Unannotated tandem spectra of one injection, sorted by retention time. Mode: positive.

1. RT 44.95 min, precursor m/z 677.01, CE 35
>50% | 486.91 633.70
15-50% | 514.05 586.24

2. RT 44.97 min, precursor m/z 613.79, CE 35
>50% | 593.53

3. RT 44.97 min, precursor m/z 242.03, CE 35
>50% | 200.78
15-50% | 149.15 197.04
<15% | 134.88 151.20 153.77 199.86 212.84 223.13

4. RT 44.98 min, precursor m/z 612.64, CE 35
>50% | 595.22

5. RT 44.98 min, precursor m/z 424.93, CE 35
>50% | 187.19 365.26 376.89 407.64
15-50% | 389.26

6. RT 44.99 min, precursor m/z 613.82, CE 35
>50% | 384.78
15-50% | 596.28

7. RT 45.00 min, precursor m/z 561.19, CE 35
>50% | 542.99
15-50% | 350.92 543.82

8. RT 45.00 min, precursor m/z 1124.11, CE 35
>50% | 506.30
15-50% | 342.00

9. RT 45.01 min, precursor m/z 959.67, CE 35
>50% | 547.35

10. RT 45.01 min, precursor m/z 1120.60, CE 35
>50% | 1006.42
15-50% | 895.27 1014.10
<15% | 657.82

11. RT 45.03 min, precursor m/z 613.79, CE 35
>50% | 595.82
15-50% | 209.84
<15% | 174.89

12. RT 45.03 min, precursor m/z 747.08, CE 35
>50% | 644.13

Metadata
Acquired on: LTQ-FT (Thermo Fisher Scientific)
Run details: blank injection
Data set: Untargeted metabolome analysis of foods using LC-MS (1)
